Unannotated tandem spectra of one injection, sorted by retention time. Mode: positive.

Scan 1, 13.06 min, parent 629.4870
109.071   62,
135.120   51,
229.140   67,
239.110   48,
265.166   57,
289.255   57,
329.259   51,
330.115   48,
370.349   57,
370.973   100,
391.299   91,
401.203   51,
405.145   48,
433.034   54,
477.315   48,
479.449   65,
515.413   110,
529.416   48,
541.487   62,
541.502   73,
547.444   54,
561.696   102,
589.481   70,
595.364   51,
602.409   51,
629.493   999

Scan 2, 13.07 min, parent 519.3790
147.066   390,
151.143   339,
197.040   457,
207.025   423,
223.199   356,
281.056   559,
331.276   339,
362.188   440,
415.049   322,
415.393   627,
418.279   491,
431.346   373,
432.220   305,
438.053   373,
447.399   999,
450.319   339,
450.723   356,
459.426   322,
460.369   390,
473.016   305,
478.340   305,
479.325   339,
479.999   356

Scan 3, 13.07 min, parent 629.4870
89.056   306,
97.065   371,
111.051   403,
139.116   757,
184.120   805,
201.164   451,
228.175   838,
229.074   290,
235.148   322,
253.194   322,
317.071   338,
356.147   387,
360.187   322,
371.169   371,
379.735   419,
399.183   387,
413.363   306,
416.259   306,
459.339   290,
501.417   338,
542.515   644,
555.395   403,
583.333   322,
583.530   435,
612.397   999

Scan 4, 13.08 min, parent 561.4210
95.093   173,
140.083   173,
153.170   244,
210.991   190,
221.119   119,
223.058   131,
240.273   113,
244.219   125,
245.022   119,
253.124   119,
268.985   137,
287.104   149,
308.286   119,
309.281   119,
406.345   184,
439.165   125,
439.331   143,
445.380   256,
447.386   339,
450.185   119,
473.416   119,
474.431   279,
480.515   143,
499.373   125,
501.437   268,
502.432   404,
516.301   119,
521.365   149,
543.394   131,
543.467   410,
561.416   999

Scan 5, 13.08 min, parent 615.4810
90.060   247,
93.079   247,
95.083   206,
117.089   206,
123.114   206,
189.015   216,
203.107   206,
309.138   288,
319.195   206,
328.209   268,
331.144   227,
337.232   288,
352.237   196,
363.087   237,
389.381   999,
391.264   422,
402.306   206,
403.068   268,
435.454   216,
445.405   206,
449.169   196,
485.409   258,
498.961   227,
505.430   196,
533.958   237,
559.410   247,
571.368   546,
575.372   216,
596.378   206,
599.374   196,
609.548   206

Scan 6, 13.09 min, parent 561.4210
107.047   568,
121.101   454,
137.059   454,
229.135   749,
249.214   749,
259.081   409,
264.189   681,
281.240   409,
341.011   454,
362.191   500,
373.249   409,
375.289   454,
382.058   500,
404.360   999,
420.360   500,
439.794   477,
447.377   409,
448.411   454,
463.330   454,
464.909   613,
490.392   431,
501.431   817,
502.438   931,
505.227   545,
517.467   409,
543.504   477

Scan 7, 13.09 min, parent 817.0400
159.141   87,
173.119   68,
174.120   68,
175.126   84,
181.073   74,
187.130   91,
237.103   71,
246.163   97,
262.201   74,
341.272   74,
356.071   68,
405.220   65,
423.308   120,
481.267   94,
489.343   78,
503.398   65,
579.108   78,
595.858   65,
631.364   94,
641.429   71,
663.394   74,
671.466   71,
671.551   65,
687.473   78,
699.999   65,
702.518   87,
717.479   65,
740.519   65,
775.262   110,
784.481   65,
795.064   71,
800.675   68,
817.037   999

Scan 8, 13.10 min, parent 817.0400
115.077   197,
118.099   191,
204.159   363,
269.002   134,
291.216   204,
305.203   159,
335.151   248,
354.923   197,
357.111   121,
362.198   121,
365.278   999,
415.231   153,
534.974   127,
540.249   229,
575.378   178,
591.397   337,
615.504   153,
644.515   115,
649.396   159,
659.393   414,
662.477   185,
665.460   159,
708.376   216,
734.711   153,
736.525   140,
755.059   134,
771.533   127,
776.550   216,
794.104   134,
814.120   134

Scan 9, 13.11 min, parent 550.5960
99.079   327,
128.111   409,
152.149   999,
155.180   426,
157.100   295,
157.132   491,
167.069   344,
227.153   360,
247.043   540,
265.149   655,
271.272   327,
282.292   966,
295.271   508,
313.286   851,
354.936   360,
363.303   327,
418.408   327,
451.304   327,
460.371   573,
463.072   311,
473.416   295,
505.501   557,
506.420   344,
511.280   327,
511.305   295,
532.398   327,
535.478   589,
544.386   753

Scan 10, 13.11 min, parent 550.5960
117.096   448,
123.115   354,
125.133   500,
165.129   208,
173.132   208,
209.079   229,
226.023   479,
230.071   229,
233.111   187,
233.148   448,
267.083   208,
281.294   218,
283.280   343,
299.303   250,
313.294   208,
314.270   187,
326.066   458,
336.246   208,
337.241   395,
363.254   999,
383.163   218,
383.320   218,
395.357   187,
412.346   333,
413.269   208,
417.368   229,
439.337   198,
503.808   312,
505.327   208,
507.416   250,
511.272   271,
523.350   229,
532.555   208,
533.517   458,
535.456   281

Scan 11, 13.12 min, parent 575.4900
133.089   480,
177.178   461,
181.123   653,
273.115   615,
347.258   480,
379.157   999,
417.351   461,
434.220   576,
445.359   461,
470.335   557,
483.148   500,
487.431   461,
501.390   557,
503.371   673,
516.411   461

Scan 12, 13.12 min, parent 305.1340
99.046   585,
114.121   488,
132.988   463,
147.029   488,
218.108   561,
222.129   999,
223.119   439,
226.156   439,
263.163   439,
264.031   439,
290.183   488,
291.119   731

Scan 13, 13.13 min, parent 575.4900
83.083   384,
123.044   553,
135.124   338,
193.081   645,
206.095   384,
278.112   707,
317.247   338,
338.220   369,
391.329   507,
468.348   538,
475.370   461,
513.487   722,
514.170   338,
515.441   999,
516.454   799,
525.696   384,
534.363   461,
535.360   738,
543.752   353,
573.111   338

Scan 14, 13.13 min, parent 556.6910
133.079   67,
133.088   84,
136.111   38,
138.093   68,
149.145   60,
178.116   38,
200.196   42,
205.121   38,
217.077   46,
219.176   46,
279.098   54,
300.125   62,
310.301   40,
319.332   48,
403.314   36,
423.038   137,
429.286   62,
435.160   36,
453.100   46,
479.400   36,
481.940   62,
501.056   50,
503.554   70,
514.511   36,
516.381   66,
517.242   50,
517.331   36,
539.487   36,
556.699   999

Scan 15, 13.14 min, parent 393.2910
77.037   409,
91.057   651,
95.081   333,
107.093   379,
109.099   273,
121.100   409,
121.107   303,
135.111   273,
135.121   273,
137.132   348,
138.135   363,
159.080   394,
163.152   681,
164.159   636,
171.111   318,
179.180   363,
196.107   318,
201.139   924,
219.218   801,
221.229   288,
229.137   318,
237.182   363,
252.188   363,
268.178   288,
273.254   348,
287.273   500,
293.311   999,
320.160   303,
335.822   530,
343.332   742,
343.353   666,
344.346   924,
353.213   363,
375.281   288,
375.306   333,
376.018   394

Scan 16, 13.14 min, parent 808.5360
115.073   103,
231.157   124,
315.026   98,
349.113   103,
387.173   98,
409.332   119,
415.299   108,
469.344   124,
497.340   124,
544.471   98,
546.442   155,
564.381   129,
579.455   108,
598.039   134,
607.469   119,
621.503   108,
646.554   150,
680.891   134,
737.507   139,
737.589   119,
751.303   108,
762.530   181,
764.887   98,
768.981   93,
781.512   129,
790.657   124,
792.580   103,
808.525   999

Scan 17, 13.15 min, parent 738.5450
100.118   20,
121.103   16,
222.124   33,
313.095   33,
347.147   16,
357.204   16,
368.206   25,
372.301   14,
392.337   20,
431.745   21,
464.395   16,
485.693   19,
505.402   18,
518.183   16,
535.365   18,
540.454   15,
549.419   23,
549.477   16,
583.033   18,
590.433   14,
604.720   22,
615.529   14,
663.547   17,
666.450   15,
693.425   14,
697.486   15,
699.195   16,
716.448   21,
738.544   999

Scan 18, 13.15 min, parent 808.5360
117.093   84,
151.147   52,
157.120   76,
202.136   47,
241.143   50,
253.124   68,
296.194   50,
305.200   73,
348.143   47,
363.339   87,
409.254   55,
421.241   50,
476.945   63,
505.353   79,
546.377   68,
547.472   47,
549.382   47,
552.438   71,
560.872   215,
577.680   81,
578.575   47,
604.318   52,
644.741   52,
679.495   71,
728.943   47,
763.522   47,
791.570   81,
791.794   121,
792.526   68,
808.540   999

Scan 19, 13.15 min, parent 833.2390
147.073   87,
149.132   56,
208.044   69,
281.056   389,
282.055   103,
282.065   130,
295.106   103,
341.018   64,
341.032   72,
355.072   999,
356.072   886,
356.086   196,
357.071   114,
369.136   87,
371.122   74,
380.218   61,
415.058   79,
416.037   127,
417.028   69,
417.361   64,
429.382   138,
430.094   64,
437.821   61,
442.333   87,
472.421   87,
489.076   106,
503.108   117,
504.082   61,
568.358   90,
578.096   101,
630.429   66,
646.486   114,
647.436   132,
665.563   58,
797.422   79,
833.251   466

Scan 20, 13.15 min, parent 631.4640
117.091   126,
143.050   161,
153.060   109,
183.172   115,
195.091   109,
211.074   109,
214.149   138,
223.088   104,
259.172   121,
263.129   121,
304.149   299,
351.205   109,
353.075   109,
361.219   115,
373.236   161,
414.317   161,
445.348   115,
453.052   253,
465.406   121,
513.423   121,
518.439   126,
527.194   115,
546.469   109,
571.479   247,
572.476   190,
573.501   121,
574.355   126,
586.488   144,
587.545   149,
604.322   115,
613.522   184,
631.466   999

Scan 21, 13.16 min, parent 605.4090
116.093   884,
178.043   571,
209.114   571,
219.131   742,
263.186   713,
318.253   514,
321.180   628,
323.135   599,
327.228   542,
329.981   514,
334.201   685,
336.313   628,
363.090   571,
376.289   713,
376.309   827,
395.169   599,
432.361   713,
435.284   799,
437.228   514,
437.782   571,
438.247   571,
443.403   542,
444.344   514,
445.344   770,
491.451   514,
551.467   742,
553.522   542,
559.435   999,
565.325   514,
565.361   514,
575.877   599,
590.719   884

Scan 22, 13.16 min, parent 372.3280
58.906   375,
95.084   437,
107.050   395,
149.030   999,
151.114   687,
179.186   770,
187.034   395,
203.076   583,
225.166   458,
226.081   416,
268.000   479,
283.036   395,
290.155   375,
290.832   375,
372.328   957

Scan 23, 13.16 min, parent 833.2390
117.090   110,
185.116   67,
221.081   322,
221.092   178,
222.076   75,
223.082   80,
267.013   107,
281.060   587,
282.054   185,
283.055   284,
291.214   64,
295.104   130,
324.197   67,
355.055   182,
355.074   999,
356.075   493,
357.071   190,
357.092   70,
363.095   75,
370.113   70,
370.136   67,
401.983   145,
402.998   88,
416.053   67,
431.100   201,
442.309   72,
445.998   75,
502.352   107,
503.120   199,
564.410   70,
578.148   180,
595.470   78,
603.444   72,
660.544   102,
791.010   104,
805.509   80

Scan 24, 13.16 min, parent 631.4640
97.104   522,
100.116   284,
123.117   295,
158.104   443,
167.070   250,
175.112   284,
255.131   238,
257.195   227,
275.155   227,
318.197   352,
329.151   341,
375.240   307,
391.315   216,
406.259   216,
449.309   341,
461.398   477,
463.323   261,
475.365   318,
477.799   261,
501.410   829,
529.435   273,
543.469   250,
543.527   216,
562.245   261,
570.525   341,
571.466   636,
574.434   999,
576.392   261,
579.271   284,
585.414   238,
590.362   307,
590.435   238,
595.545   386,
605.395   216,
613.472   216

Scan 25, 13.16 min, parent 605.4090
89.057   84,
197.081   65,
250.147   71,
265.276   90,
268.768   61,
293.217   84,
309.145   78,
341.303   61,
343.219   107,
347.191   65,
355.188   71,
359.049   65,
361.263   68,
387.105   78,
397.263   90,
408.285   78,
437.225   65,
447.378   90,
469.373   65,
499.422   78,
505.427   145,
506.456   107,
517.417   74,
520.403   65,
533.421   71,
547.405   68,
559.440   78,
561.383   68,
565.367   81,
565.386   188,
587.473   71,
587.486   110,
587.513   65,
605.403   999

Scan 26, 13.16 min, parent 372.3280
113.055   366,
114.065   366,
119.087   399,
131.079   816,
151.146   300,
162.134   633,
163.145   449,
169.124   383,
185.120   300,
192.972   333,
215.163   633,
217.101   366,
229.058   999,
229.081   333,
232.116   500,
233.150   316,
255.160   300,
259.143   749,
266.998   899,
267.011   460,
271.162   300,
277.155   350,
287.093   350,
288.063   433,
302.167   366,
327.299   399

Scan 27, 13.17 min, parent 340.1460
83.087   54,
101.004   56,
133.069   56,
142.064   54,
155.119   115,
169.111   74,
173.942   46,
181.050   64,
185.114   49,
209.032   56,
211.051   49,
228.043   120,
228.054   44,
229.156   84,
240.238   54,
242.858   46,
258.009   46,
258.101   54,
270.085   46,
281.151   61,
284.113   999,
285.111   92,
301.076   49,
310.123   46,
310.153   64,
324.145   67,
324.155   66,
325.140   51,
326.144   69

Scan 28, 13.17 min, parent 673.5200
169.049   244,
178.130   232,
201.088   232,
250.178   232,
260.131   221,
306.166   232,
333.230   279,
337.156   476,
342.993   209,
346.311   279,
393.177   209,
410.358   383,
417.311   221,
441.241   279,
443.350   209,
446.320   221,
482.992   279,
505.235   209,
525.241   395,
529.226   221,
544.422   209,
585.512   209,
586.542   209,
613.483   209,
613.518   430,
617.158   291,
619.405   244,
619.579   209,
628.401   209,
629.400   383,
629.436   314,
633.519   999,
642.427   221

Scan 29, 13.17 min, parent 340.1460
95.084   179,
109.102   118,
112.113   64,
113.082   68,
160.995   74,
167.064   61,
172.116   68,
185.133   64,
205.195   139,
207.084   78,
228.046   88,
229.043   61,
235.122   71,
235.136   108,
258.137   71,
270.137   112,
284.103   431,
284.114   999,
285.113   427,
299.167   61,
301.070   85,
301.082   71,
301.115   71,
310.132   64,
311.137   68,
325.195   71

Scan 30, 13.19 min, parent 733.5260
85.075   178,
110.069   405,
116.073   217,
123.045   247,
210.975   227,
221.120   197,
294.136   356,
335.227   286,
367.192   197,
372.023   207,
375.288   247,
377.227   257,
435.149   227,
445.368   237,
454.342   197,
457.503   237,
470.279   247,
481.161   227,
491.472   178,
505.382   197,
529.334   188,
540.359   356,
549.373   296,
553.447   247,
564.464   188,
582.878   257,
597.373   207,
617.437   326,
624.727   415,
627.481   257,
651.316   345,
660.529   671,
677.362   276,
694.362   197,
699.988   356,
733.517   999

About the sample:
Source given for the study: cover crops
Preparation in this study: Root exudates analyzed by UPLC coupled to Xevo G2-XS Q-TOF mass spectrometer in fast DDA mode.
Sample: material: root exudate
Project: CoverCrop RootExudates LCMS/MS DDA
